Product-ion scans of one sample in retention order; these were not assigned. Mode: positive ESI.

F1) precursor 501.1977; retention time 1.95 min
S (20-100%)	122.056	220.062	241.068	281.102	303.080	303.125	305.121	331.145	332.298	355.069	355.189	367.060	380.111	440.151	445.129	469.884	485.152	499.156

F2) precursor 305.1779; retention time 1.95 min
S (20-100%)	108.055	118.061	118.858	122.034	137.060	139.035	160.129	165.067	187.053	191.131	205.106	210.968	215.890	229.068	244.108	261.117	265.055	275.092

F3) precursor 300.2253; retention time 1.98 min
S (20-100%)	107.045	133.082	137.059	152.061	155.088	179.806	181.070	186.129	193.026	209.070	217.184	238.178	252.165	257.263	282.124	283.171	284.180	298.136

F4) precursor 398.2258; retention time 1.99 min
S (20-100%)	150.153	167.063	196.093	220.960	221.031	222.959	234.068	239.150	303.087	319.177	337.023	337.049	363.132	378.208	393.887	396.170
M (5-20%)	376.225

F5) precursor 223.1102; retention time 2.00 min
S (20-100%)	101.110	105.072	109.008	116.065	128.981	130.995	139.994	141.958	142.958	161.030	177.012	179.062	180.990	182.976	205.032	206.918	215.072	221.076

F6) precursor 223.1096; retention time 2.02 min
S (20-100%)	95.048	96.941	98.980	111.987	128.938	137.017	152.961	167.135	180.041	180.961	183.974	185.069	189.119	189.782	197.131	202.065	203.136	212.944

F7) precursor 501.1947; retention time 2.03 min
S (20-100%)	137.057	158.053	158.094	175.117	197.045	225.071	255.024	273.112	295.106	303.112	304.128	315.105	340.220	347.175	405.069	412.003	426.674	498.245

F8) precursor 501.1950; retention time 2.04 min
S (20-100%)	109.075	158.096	237.105	253.089	297.164	298.126	310.060	313.169	314.947	370.014	373.140	374.179	382.213	393.706	457.023	470.156	487.149	498.290

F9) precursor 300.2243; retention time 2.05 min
S (20-100%)	122.043	133.086	137.060	137.127	153.129	155.122	169.080	175.090	177.993	178.118	199.100	207.046	239.233	267.130	268.070	273.111	283.169	284.177

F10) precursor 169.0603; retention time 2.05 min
S (20-100%)	86.866	100.992	107.087	109.031	110.010	123.116	125.051	126.027	127.022	128.987	129.110	130.025	138.117	144.047	148.968	149.126	151.101	167.076

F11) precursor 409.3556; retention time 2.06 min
S (20-100%)	122.058	139.035	142.124	160.129	195.083	200.056	222.119	241.068	253.114	265.253	276.212	320.096	321.211	351.214	354.087	358.939	368.224	406.476

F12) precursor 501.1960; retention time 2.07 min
S (20-100%)	142.079	155.031	159.059	177.018	191.880	197.076	204.947	268.136	293.239	299.158	307.092	312.107	349.002	411.233	427.085	443.309	459.187	460.459

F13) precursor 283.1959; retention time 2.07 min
S (20-100%)	117.054	177.113	181.156	201.134	207.216	209.068	216.028	221.076	223.091	237.077	239.076	243.228	265.026	265.133	265.253	266.074	266.997	281.129

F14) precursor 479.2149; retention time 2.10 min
S (20-100%)	110.063	121.869	167.065	168.993	169.050	183.055	185.083	209.077	210.088	221.059	227.031	227.091	281.103	293.100	311.111	330.035	423.171	477.195

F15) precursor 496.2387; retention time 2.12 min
S (20-100%)	131.050	153.052	154.066	155.065	167.066	185.078	186.075	227.088	282.103	297.123	300.157	307.124	317.121	347.133	356.012	362.064	467.222	491.883

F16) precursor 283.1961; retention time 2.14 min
S (20-100%)	103.016	112.025	117.093	133.084	135.061	139.113	171.131	177.110	185.075	203.131	223.007	223.095	224.109	264.139	267.088	281.132	281.159	281.189

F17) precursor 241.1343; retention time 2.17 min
S (20-100%)	113.987	117.095	138.126	146.976	173.026	177.171	179.052	181.081	181.888	182.079	193.117	201.049	209.056	225.737	227.205	239.088	239.126
M (5-20%)	231.097

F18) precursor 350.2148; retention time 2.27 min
S (20-100%)	102.089	119.992	126.066	170.182	173.123	174.803	194.061	218.171	220.045	257.132	259.159	270.111	290.231	296.123	305.086	310.018	324.139	348.162

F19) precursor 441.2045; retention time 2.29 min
S (20-100%)	186.961	197.120	239.119	255.141	263.092	268.126	271.178	287.150	316.244	349.016	383.159	384.668	400.180	407.049	411.163	425.215	438.770	439.218

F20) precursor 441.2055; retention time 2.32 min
S (20-100%)	112.981	125.062	149.075	154.991	184.071	200.995	201.091	204.070	239.064	251.117	282.017	296.191	316.212	353.066	360.758	385.078	414.187	423.179

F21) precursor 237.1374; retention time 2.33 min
S (20-100%)	145.962	149.975	150.918	164.981	177.088	181.038	189.994	232.879	235.099	235.199
M (5-20%)	154.808	175.119	175.963	177.002	177.060	179.179	199.055	221.121

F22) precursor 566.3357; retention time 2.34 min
S (20-100%)	185.085	198.080	211.063	235.114	264.100	309.010	317.140	322.979	323.144	334.704	472.057	474.169	475.062	477.138	546.474	547.702	564.730	566.331

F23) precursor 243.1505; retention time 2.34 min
S (20-100%)	82.056	119.084	141.086	145.098	154.969	156.101	183.095	185.158	188.002	189.128	196.068	197.122	201.144	205.090	210.119	211.129	215.093	229.142

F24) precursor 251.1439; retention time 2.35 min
S (20-100%)	125.060	142.960	146.969	163.117	175.000	177.070	178.036	179.081	192.981	205.084	205.218	207.003	215.052	218.106	234.126	241.068	248.064	249.109

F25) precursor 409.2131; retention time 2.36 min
S (20-100%)	106.027	112.072	173.092	239.097	256.280	263.118	278.175	303.947	322.729	337.210	344.056	349.295	350.256	351.214	365.140	366.172	368.218	407.196

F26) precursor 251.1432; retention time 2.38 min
S (20-100%)	98.057	109.914	137.090	154.155	180.070	188.026	189.161	193.084	201.184	206.103	207.049	218.145	221.097	233.144	235.111	235.166	243.062	249.150

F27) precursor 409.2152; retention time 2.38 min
S (20-100%)	136.989	141.134	174.104	183.050	190.076	226.998	239.076	242.148	285.030	285.928	329.102	360.128	365.136	375.192	402.693	403.169	406.677	407.090

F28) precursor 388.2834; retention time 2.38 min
S (20-100%)	133.086	327.198	371.227	372.228
M (5-20%)	110.071	173.081	177.109	182.087	225.144	235.044	265.159	265.198	275.049	303.736	306.151	329.153	383.012	385.771

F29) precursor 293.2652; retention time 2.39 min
S (20-100%)	160.133
M (5-20%)	102.091	108.086	120.088	130.063	135.118	139.035	140.110	142.124	143.031	161.139	163.112	184.080	239.138	247.159	253.165	273.208	274.159

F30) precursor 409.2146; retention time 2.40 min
S (20-100%)	152.924	233.171	254.967	291.079	299.123	332.026	334.187	342.139	343.064	346.159	353.859	368.224	377.891	384.243	393.209	403.013	407.188	407.266

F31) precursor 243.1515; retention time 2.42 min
S (20-100%)	87.008	97.062	127.111	132.102	134.054	147.116	149.097	155.981	165.093	169.085	193.136	197.126	198.133	199.072	205.121	208.119	233.095	241.140

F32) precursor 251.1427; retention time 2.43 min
S (20-100%)	131.084	157.059	158.963	175.048	191.103	192.979	193.085	197.148	205.121	206.114	208.147	213.074	217.989	219.098	232.072	233.101	239.110	249.115

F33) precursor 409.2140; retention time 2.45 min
S (20-100%)	156.086	160.134	179.022	181.084	209.089	224.054	249.024	250.068	296.139	309.146	320.067	347.167	363.098	398.189	402.226	407.180	407.207	407.262

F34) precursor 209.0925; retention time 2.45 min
S (20-100%)	118.126	121.036	149.060	153.094	154.076	170.972	186.983	189.155	193.073	207.072
M (5-20%)	86.081

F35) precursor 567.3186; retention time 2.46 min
S (20-100%)	115.085	181.046	190.106	252.933	258.141	282.010	343.097	366.188	386.198	389.029	475.183	503.255	548.201	552.575	557.705	564.257	564.607	565.290

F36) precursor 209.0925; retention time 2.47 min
S (20-100%)	91.087	98.980	109.062	121.064	126.975	130.998	133.095	135.121	167.109	168.985	175.093	189.095	193.087	193.114	207.135

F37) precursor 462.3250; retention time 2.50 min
S (20-100%)	107.052	110.073	122.050	185.096	249.112	260.070	265.138	269.170	274.014	342.699	368.129	383.226	403.201	405.109	406.179	444.232	445.262	455.684

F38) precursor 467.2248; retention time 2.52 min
S (20-100%)	116.023	139.037	193.890	210.090	249.106	251.070	269.163	287.147	317.066	351.151	352.764	355.235	394.319	401.696	408.441	425.869	452.076	465.289

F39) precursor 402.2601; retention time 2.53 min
S (20-100%)	103.038	119.069	123.079	123.116	147.068	194.975	213.165	227.124	234.050	295.107	323.162	341.066	367.183	383.939	385.208	387.204	387.227	391.152

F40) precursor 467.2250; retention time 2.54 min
S (20-100%)	131.851	132.093	152.081	153.121	161.113	210.056	211.121	261.117	283.078	314.089	315.148	324.035	326.069	351.251	446.163	448.402	459.720	464.248

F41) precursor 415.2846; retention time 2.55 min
S (20-100%)	133.086	159.116	177.993	178.120	213.002	216.118	221.141	228.867	264.184	265.161	281.146	306.242	324.107	353.227	367.099	371.219	398.260	413.710

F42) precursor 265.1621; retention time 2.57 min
S (20-100%)	93.066	130.914	131.082	143.084	149.012	157.102	161.131	162.064	185.096	187.105	191.062	193.081	194.214	206.068	213.115	221.112	229.126	229.150

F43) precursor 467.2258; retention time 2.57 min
S (20-100%)	135.063	140.072	159.136	184.923	199.056	207.061	209.079	221.926	234.117	263.141	267.146	283.145	293.887	305.153	314.072	371.340	389.198	465.348

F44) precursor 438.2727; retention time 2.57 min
S (20-100%)	110.058	113.085	119.076	140.914	182.055	183.144	235.099	252.039	280.122	300.191	331.158	334.169	367.293	414.500	414.706	422.226	429.231	435.222

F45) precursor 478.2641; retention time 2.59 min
S (20-100%)	133.049	147.080	150.071	205.064	207.095	215.113	219.078	279.101	292.126	336.118	388.115	395.117	399.079	415.250	417.113	431.696	459.175	476.747

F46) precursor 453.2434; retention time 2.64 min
S (20-100%)	130.061	145.100	177.089	209.073	211.058	215.142	247.047	251.139	259.178	271.119	291.083	329.691	343.208	379.146	388.727	413.123	451.213	451.264

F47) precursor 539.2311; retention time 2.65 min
S (20-100%)	191.106	193.078	216.903	218.139	219.139	247.165	252.140	284.724	323.169	329.153	444.089	473.870	503.278	519.651	526.912	528.933	536.725	537.150

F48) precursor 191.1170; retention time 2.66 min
S (20-100%)	107.958	110.046	118.044	130.907	131.000	134.056	142.979	157.032	161.052	167.982	169.021	189.125

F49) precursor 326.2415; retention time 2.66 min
S (20-100%)	133.086	147.047	150.032	171.045	175.035	202.105	205.001	222.143	250.081	253.044	258.093	261.075	263.073	265.127	267.152	267.257	279.160	284.043

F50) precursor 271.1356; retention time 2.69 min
S (20-100%)	105.066	105.846	112.023	117.062	131.000	131.840	151.118	153.077	171.121	210.151	213.043	215.139	216.016	236.808	242.135	245.180	247.034	256.255

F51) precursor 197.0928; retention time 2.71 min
S (20-100%)	107.085	115.051	126.957	130.995	149.990	150.095	156.138	157.074	158.006	158.046	158.868	162.049	164.978	167.037	181.079	195.091	195.120	195.172

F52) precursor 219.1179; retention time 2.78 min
S (20-100%)	103.050	113.096	126.100	127.840	129.069	130.998	141.065	143.048	145.063	155.060	157.124	158.066	178.049	187.067	189.088	201.093	208.099	217.101

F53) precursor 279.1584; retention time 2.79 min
S (20-100%)	142.036	142.977	145.107	148.032	151.038	153.065	175.080	195.094	216.124	217.100	232.060	239.088	242.157	245.124	245.220	259.073	259.140	277.100

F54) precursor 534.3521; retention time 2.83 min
S (20-100%)	115.853	133.085	187.094	191.076	195.098	207.089	267.172	282.108	297.110	320.822	344.706	357.086	368.175	487.215	492.240	500.255	517.275	525.666

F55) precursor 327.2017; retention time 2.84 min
S (20-100%)	109.100	151.072	185.058	207.135	229.059	265.143	267.151	290.096	293.853	305.669	311.130	311.168	316.180	325.127	325.157	325.188	325.268	325.692

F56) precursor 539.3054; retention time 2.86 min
S (20-100%)	118.085	164.080	167.068	181.050	190.062	197.081	237.095	267.165	279.143	293.089	297.146	317.133	331.151	354.159	355.220	449.275	460.702	481.265

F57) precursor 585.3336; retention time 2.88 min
S (20-100%)	167.069	191.084	219.104	244.031	253.127	285.087	293.144	297.182	305.939	307.145	331.160	453.520	497.260	536.269	566.240	569.912	583.302	583.475

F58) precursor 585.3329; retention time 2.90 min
S (20-100%)	106.047	113.022	121.889	135.890	161.022	181.047	182.049	267.146	267.172	277.080	293.144	323.147	354.125	358.234	436.930	452.682	525.005	583.297

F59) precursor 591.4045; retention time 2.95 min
S (20-100%)	81.049	102.054	133.084	133.104	134.085	137.056	175.095	177.113	200.186	221.139	222.136	272.050	307.151	316.088	317.124	353.214	397.237	417.242

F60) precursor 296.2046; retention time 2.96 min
S (20-100%)	111.073	133.083	137.129	145.059	151.006	155.095	160.031	175.076	177.110	178.115	190.136	199.126	211.080	221.136	232.154	235.105	277.080	294.244

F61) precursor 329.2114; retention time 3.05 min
S (20-100%)	124.075	133.084	144.075	166.091	177.110	188.099	210.116	211.117	232.129	254.145	265.167	267.157	282.144	295.188	318.193	318.700	319.196	327.205

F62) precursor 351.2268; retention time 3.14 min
S (20-100%)	144.073	155.094	166.084	166.122	188.106	210.113	221.135	232.127	254.137	310.088	328.759	329.192	340.207	340.715	341.224	348.715	349.161	349.203

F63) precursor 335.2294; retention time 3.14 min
S (20-100%)	97.062	126.982	133.072	143.091	190.125	202.120	202.954	209.050	250.151	251.076	259.117	261.847	269.189	273.964	275.173	317.101	333.194	333.206

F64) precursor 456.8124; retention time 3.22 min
S (20-100%)	161.063	237.144	241.136	259.082	294.078	326.817	403.204	414.197	417.739	426.757	437.757	438.243	438.744	439.179	440.285	440.740	448.264	452.283

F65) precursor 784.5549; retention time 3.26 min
S (20-100%)	162.201	177.117	263.263	409.035	441.266	483.243	512.305	555.517	570.870	573.189	687.741	702.337	730.132	766.397	767.295	767.462	768.469	769.464

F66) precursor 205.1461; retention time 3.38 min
S (20-100%)	77.028	119.090	133.071	152.132	160.203	161.142	171.135	178.212	186.208	187.176	188.166

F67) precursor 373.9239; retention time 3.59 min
S (20-100%)	116.065	119.110	123.078	133.086	155.099	169.948	177.111	181.052	190.122	199.126	221.139	226.081	232.054	265.161	329.131	337.196	354.218	367.182

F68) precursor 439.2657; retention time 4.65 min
S (20-100%)	102.062	146.088	149.082	155.099	168.103	177.114	181.123	199.120	209.147	225.141	330.257	335.678	337.102	339.184	361.236	373.207	410.399	420.376

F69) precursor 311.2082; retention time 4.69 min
S (20-100%)	105.073	143.052	155.104	205.159	208.146	221.030	225.114	227.167	239.047	247.233	275.156	276.068	277.207	291.182	294.250	295.227	309.164	309.201

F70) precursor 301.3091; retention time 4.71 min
S (20-100%)	240.231	241.231
M (5-20%)	101.139	121.103	164.117	185.019	199.254	212.099	215.138	215.781	218.082	223.056	236.246	242.245	254.247	289.203	299.185	299.221

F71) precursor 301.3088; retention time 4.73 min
S (20-100%)	240.230
M (5-20%)	163.114	241.234	299.182
W (0-5%)	113.099	124.835	131.002	139.112	166.076	171.104	179.003	220.111	225.058	234.046	239.053	239.102	239.783	249.859

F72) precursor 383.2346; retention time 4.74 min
S (20-100%)	147.035	147.108	153.125	171.078	193.119	214.890	226.221	252.085	261.000	261.177	265.077	271.082	317.149	321.163	327.176	357.073	381.096	381.179

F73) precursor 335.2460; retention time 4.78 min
S (20-100%)	75.079	142.080	179.986	183.038	227.068	241.042	244.992	245.169	250.955	253.214	254.089	276.220	277.134	296.028	317.209	318.209	319.186	320.218

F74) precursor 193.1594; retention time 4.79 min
S (20-100%)	112.027	135.124	138.118	157.078	160.055	175.149	177.109
M (5-20%)	99.001

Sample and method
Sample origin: Homo sapiens
Mass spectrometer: maXis
Extract: ethanol-water (1:1)
Material: skin swab
Clinical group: healthy
Method: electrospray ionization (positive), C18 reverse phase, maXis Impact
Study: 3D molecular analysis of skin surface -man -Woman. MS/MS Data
